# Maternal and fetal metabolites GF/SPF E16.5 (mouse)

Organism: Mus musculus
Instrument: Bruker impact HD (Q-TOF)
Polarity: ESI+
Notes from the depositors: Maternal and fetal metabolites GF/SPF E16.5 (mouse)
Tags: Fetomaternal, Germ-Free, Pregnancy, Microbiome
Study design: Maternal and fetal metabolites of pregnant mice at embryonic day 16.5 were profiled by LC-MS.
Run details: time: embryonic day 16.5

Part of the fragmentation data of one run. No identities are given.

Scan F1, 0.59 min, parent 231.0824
97.0623 13
98.9670 6
102.9688 6
113.9608 22
116.9872 15
131.9794 5
133.0667 9
140.9818 10
146.9642 8
148.9720 12
157.0643 12
166.0040 19
171.1106 11
173.0391 15
186.0102 11
188.9985 10
190.9685 9
197.1166 6
206.0662 7
207.0165 8
208.0101 12
231.0806 100

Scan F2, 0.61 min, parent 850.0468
100.0502 3
167.0422 3
175.9844 8
221.9449 3
227.9247 5
229.9215 3
230.9230 9
238.9541 6
254.9688 6
302.9191 3
319.9322 8
354.0073 5
409.9944 3
451.9504 5
459.1502 5
530.9161 4
546.9067 6
570.9345 3
574.3686 4
596.3471 5
621.5248 5
660.9705 6
674.2895 5
675.9176 3
675.9669 11
676.9889 4
681.8892 5
683.6326 5
700.2836 3
703.9847 4
716.4396 5
807.7710 5
807.9215 9
808.0032 100
809.0015 18
850.0498 26

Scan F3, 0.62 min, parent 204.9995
98.9744 100
101.9857 6
102.9672 13
116.9848 36
117.1435 6
121.9642 8
125.9848 9
126.9849 13
132.9536 10
139.9994 13
141.0029 7
142.9512 17
142.9989 6
144.9581 9
144.9772 7
146.9797 6
150.9457 9
158.0107 10
158.9708 8
158.9964 21
162.0257 6
162.9896 8
163.0152 15
173.9525 9
176.9656 7
177.0034 54
177.0853 7
180.9989 15
181.0312 9
183.0328 7
188.0365 8
189.0889 7
193.9867 8
194.9946 18
195.0219 30
203.0112 6

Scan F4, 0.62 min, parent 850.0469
123.0552 4
135.0011 4
136.0623 10
175.9904 7
220.9639 5
226.9524 6
238.1484 4
238.8776 4
257.9474 5
258.9747 4
259.9432 5
268.9209 5
346.9521 4
351.9634 5
388.8157 5
409.9442 4
450.1312 5
460.9870 4
474.9315 7
543.9774 10
563.9700 5
596.1501 5
616.3795 5
652.7839 6
654.4046 5
655.9695 5
675.9413 7
675.9799 11
687.2730 5
782.9149 8
789.9808 5
807.8566 5
808.0023 100
809.0023 16
809.9999 9
850.0513 37

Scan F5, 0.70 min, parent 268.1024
102.9668 11
128.9847 6
136.0601 100
137.0298 10
137.0670 8
163.9296 11
167.1745 9
174.9975 8
194.9956 6
206.9271 9
206.9732 6
209.1114 8
209.1399 6
211.0993 10
225.0220 7
245.0682 8
268.1005 51

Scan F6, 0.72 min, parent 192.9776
98.9726 14
116.9849 33
130.9618 6
132.9567 100
133.0013 14
142.9513 9
147.0844 15
148.9712 28
150.9307 8
150.9671 5
151.9096 12
155.9718 11
156.9607 17
157.0044 11
167.9685 10
168.9205 9
170.9713 13
173.9609 32
174.9802 24
178.0127 15
192.9768 39

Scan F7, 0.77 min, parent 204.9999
98.9740 100
114.9830 11
116.9839 11
134.9980 12
138.9473 13
144.9756 12
147.0796 8
158.0118 11
158.9977 33
161.0945 11
162.9876 13
164.9680 11
173.9839 5
176.9811 8
177.0017 35
180.9940 7
181.0247 13
185.9732 10
187.1167 16
187.9765 11
189.9736 10
195.0170 24
205.0004 6

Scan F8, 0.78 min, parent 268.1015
85.0984 9
95.0811 5
130.9974 4
131.9740 5
136.0611 100
137.0502 9
168.9228 7
177.0097 5
177.1237 14
179.0638 6
191.0181 7
196.9791 5
206.9948 7
207.0396 11
221.9601 9
226.9317 5
226.9699 13
228.9504 12
230.9600 6
233.0224 11
238.9692 5
257.0285 4
268.1003 40

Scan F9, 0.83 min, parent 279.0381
98.9752 24
99.9715 11
116.9714 15
142.9529 10
143.9574 9
149.0153 9
156.9601 10
158.9926 79
166.9786 11
167.0397 16
173.9588 8
176.9818 11
177.0050 100
186.9661 9
189.0049 12
192.9650 10
195.0201 41
197.9250 8
207.1372 5
215.9291 8
219.0148 17
219.1308 13
220.0351 14
235.0132 6
237.0306 19
261.1063 10
277.2153 8

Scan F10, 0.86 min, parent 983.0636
157.0756 4
299.9251 5
300.0580 3
341.9323 4
355.9968 5
381.9543 4
409.9241 6
453.9324 3
474.9350 4
493.9374 3
521.7585 4
535.5062 4
536.8212 3
565.7590 3
566.9448 3
574.8424 3
604.7658 4
658.2415 4
659.0070 3
677.9200 3
677.9696 10
678.9870 4
746.6392 3
765.8943 3
789.9723 3
866.7145 4
875.3214 3
902.0047 3
909.7584 3
921.6763 6
922.0081 100
923.0070 26
924.0189 4
938.7689 3
940.5070 4
943.9841 5

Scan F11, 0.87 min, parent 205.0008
84.9577 9
98.9751 100
99.9786 7
114.9485 8
117.0577 12
119.9792 12
121.9614 9
123.1106 11
125.0447 6
130.0441 6
132.9570 18
139.9998 7
142.9514 6
144.0215 7
144.9608 9
144.9856 10
151.0217 8
158.9733 7
158.9902 7
159.0103 8
159.9421 9
159.9728 9
162.9645 11
162.9896 8
163.0183 7
163.9679 13
164.0154 6
164.1169 9
176.9840 28
177.0062 38
181.0026 6
181.0232 8
182.9781 5
183.0261 6
193.9872 6
195.0159 13

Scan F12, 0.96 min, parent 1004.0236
241.1033 6
405.1491 6
424.7523 5
474.5662 7
516.1262 8
559.6240 7
626.9498 6
701.8956 8
727.6471 4
735.8537 4
738.4852 6
754.2714 7
762.9268 8
787.0212 6
804.2669 7
814.7745 6
822.0071 5
827.2559 7
854.7248 6
894.6916 10
901.2177 6
922.0021 5
929.2773 4
943.7454 6
943.8209 5
943.9800 100
945.0001 25
946.0058 9
947.7990 4

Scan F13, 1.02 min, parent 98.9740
97.9679 2
97.9894 3
98.9740 100

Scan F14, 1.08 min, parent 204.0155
84.9616 17
98.9725 100
102.9478 7
112.9897 10
114.9829 10
116.9848 9
119.0173 13
121.9611 22
125.9884 17
131.9708 19
142.9541 13
142.9986 9
143.9500 9
145.0368 13
149.0178 8
153.0062 11
157.9699 5
158.9734 58
160.9962 12
161.0297 8
161.9638 15
163.0146 7
169.0839 9
173.9845 11
174.9861 15
175.0574 15
176.9869 20
177.0048 23
177.2247 7
179.0375 12
179.9713 9
181.0097 17
181.2160 11
186.9623 15
195.0170 26
204.0187 10

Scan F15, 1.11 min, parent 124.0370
79.0561 8
113.0162 6
124.0380 100

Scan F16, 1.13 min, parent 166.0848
102.9718 2
103.0544 2
104.9692 1
107.0468 5
120.0792 94
121.0563 1
121.0807 4
122.0872 2
125.9762 2
142.0333 2
142.9815 3
143.9929 4
147.0193 1
147.0817 3
148.0700 2
149.0610 2
151.0960 1
166.0851 100

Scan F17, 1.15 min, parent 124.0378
96.9959 7
111.0045 8
124.0380 100

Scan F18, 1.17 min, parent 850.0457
125.9869 3
212.9130 4
224.9338 3
227.8835 4
228.9129 3
297.9320 3
322.9393 4
324.9294 4
339.9427 2
368.9782 3
419.6722 6
431.9479 3
446.7715 3
449.1521 3
450.9341 4
480.8031 5
543.9561 3
563.9822 4
564.9742 2
583.9806 3
639.2959 4
655.9625 3
675.9857 13
694.9320 3
696.8359 4
704.0851 3
710.6788 3
716.7524 4
717.8155 4
737.0789 3
808.0002 100
808.1756 4
809.0007 16
809.9651 2
826.0160 3
842.2501 4

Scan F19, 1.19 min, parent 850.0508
183.9514 4
211.9238 4
215.9741 6
328.0478 8
340.9468 4
366.0314 7
374.8732 4
398.9053 6
401.9566 4
422.8635 5
424.9006 4
431.9462 4
469.9594 4
471.9571 5
520.6176 4
543.9499 9
563.9778 5
583.9628 5
592.8436 6
647.4552 7
655.9704 4
658.7328 4
675.9714 17
678.0096 7
681.7938 5
693.4391 4
693.9784 4
750.2714 6
752.4100 5
768.9239 4
787.8082 4
790.9741 5
808.0005 100
808.8884 5
808.9987 11
812.9581 3

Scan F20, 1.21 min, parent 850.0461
212.9165 5
298.9088 5
340.9203 5
359.9364 13
431.9474 5
471.9528 6
488.7516 5
488.9262 5
504.0009 6
509.7129 10
523.9414 5
524.9724 5
544.9736 6
562.5962 9
563.9468 7
566.9329 5
583.9622 5
594.8188 6
607.9196 6
628.9728 6
675.9823 21
686.6194 7
693.7898 6
693.9856 5
694.1705 5
695.9853 10
731.3611 5
736.8979 7
787.2863 6
788.7020 5
807.8988 6
807.9984 100
808.7429 5
809.0052 12
810.0068 9
850.0483 75

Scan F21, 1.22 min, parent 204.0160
98.9749 100
116.9824 42
119.0148 8
132.9554 34
138.9691 14
140.0023 9
142.9523 11
143.0182 11
144.9770 10
145.0029 12
145.9984 14
150.9748 16
152.9884 11
155.9723 8
156.9783 18
157.9496 12
157.9693 14
158.0115 15
158.9751 33
158.9991 25
162.0275 10
162.9919 50
163.0188 21
173.1167 10
176.9825 38
177.0079 54
177.1267 8
178.9823 11
180.9869 17
181.0244 9
186.9626 9
187.0331 10
187.1067 13
188.1015 9
192.0510 10
193.0652 9

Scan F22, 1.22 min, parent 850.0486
125.0233 5
216.8982 6
245.9370 13
258.9607 5
267.9135 5
319.9838 4
359.0257 7
388.9825 4
409.9241 6
427.4103 13
468.7644 7
518.7347 5
523.9275 5
543.9534 12
548.8426 5
557.8491 4
563.9680 6
565.9531 6
583.7196 6
613.7647 8
617.8241 5
650.9761 5
675.9274 4
675.9761 12
676.9816 7
724.7797 8
751.5377 7
757.1478 5
757.6693 6
758.7401 4
765.6780 4
807.8419 5
808.0005 100
809.0029 21
809.8865 4
850.0516 33

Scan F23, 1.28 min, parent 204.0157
98.9737 100
101.9701 6
102.9673 6
114.9977 8
116.9838 36
128.0328 10
132.9558 15
137.0271 8
140.0005 28
142.9551 5
143.9978 16
144.9780 27
145.0037 10
145.9779 8
150.9665 7
156.9810 13
158.9684 13
158.9964 73
161.0285 6
161.9620 6
162.9881 12
169.0820 7
169.9655 8
174.9668 8
176.0278 9
176.9834 21
177.0059 48
177.9757 6
179.0369 11
180.9758 5
181.0251 7
181.0558 9
186.0298 6
194.9941 6
195.0132 21
195.0421 6

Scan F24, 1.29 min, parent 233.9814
97.0640 10
98.9735 9
132.9550 73
142.9501 37
143.0014 11
144.9515 6
146.9885 13
150.9705 33
151.0699 9
156.9606 18
157.9535 16
162.9686 7
173.9599 20
174.9674 100
175.9677 9
187.0102 10
189.0362 7
190.9811 26
191.9689 8
192.9436 9
192.9785 75
202.9654 15
207.0176 12
209.9829 41
210.9839 18
215.1616 21

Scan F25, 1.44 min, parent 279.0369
98.9726 71
104.9906 10
116.9823 6
143.0010 12
158.9961 88
169.9753 12
173.0140 13
174.9429 16
175.9618 11
175.9838 12
176.0162 8
177.0069 100
178.9562 8
181.0493 21
185.0475 10
192.9987 19
195.0219 24
198.9566 14
205.1507 15
215.0187 10
219.0061 24
219.9330 10
234.1323 19
235.9253 15
237.0329 26
238.0363 10
243.0863 8
255.0669 11
277.1807 11

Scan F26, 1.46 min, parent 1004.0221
84.0773 11
152.0849 9
177.0254 7
394.9362 9
460.0807 6
468.9514 5
522.4242 7
603.7937 6
676.3455 7
693.7094 8
707.3471 7
747.5856 4
767.2648 12
778.7928 3
808.0600 7
810.5356 8
813.6068 12
831.6413 10
832.8131 5
858.7137 8
871.9232 9
889.6105 6
891.1156 7
891.7702 6
906.6522 6
915.8642 5
921.9853 6
923.2844 9
943.7474 7
943.9837 100
945.0037 44
945.9398 4
945.9855 3
970.5005 6

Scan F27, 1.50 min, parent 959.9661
189.9381 5
250.9092 6
254.9230 7
341.9165 3
355.9118 3
411.9418 7
457.8595 5
474.9149 5
492.9612 5
581.8918 5
598.9989 4
626.8872 4
634.6749 4
642.8167 3
647.9150 3
657.9538 4
691.6802 5
786.7188 4
818.7043 3
833.1486 7
844.7689 3
857.0273 3
864.6590 3
899.1459 6
922.0109 5
923.6202 4
924.0052 4
925.0626 8
957.9952 13
959.9677 100

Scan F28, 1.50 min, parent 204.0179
84.9570 27
98.9740 77
102.9700 15
116.9888 8
131.9732 12
132.9563 10
139.9983 8
143.0167 8
143.9577 9
144.9785 19
146.9803 10
156.9779 21
158.0112 11
158.9721 22
159.0008 11
162.0011 10
163.0275 27
168.9778 7
176.9775 18
177.0099 100
180.9983 5
181.0368 20
195.0203 34

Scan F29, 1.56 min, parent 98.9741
96.0228 3
98.9740 100

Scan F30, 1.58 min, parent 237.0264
87.0405 10
98.9736 54
111.1197 11
116.9860 29
134.9539 6
136.9778 12
144.9668 12
147.1191 7
155.9726 9
158.0079 26
158.9948 83
167.0231 9
176.1604 7
177.0053 75
190.0281 10
191.9465 15
192.9798 11
194.9486 10
195.0117 100
196.0206 14
196.9533 7
198.0213 12
201.9969 6
207.0204 19
208.9572 11
212.0239 11
214.9268 8
217.1538 12
219.0174 9
221.0186 12
237.0281 11
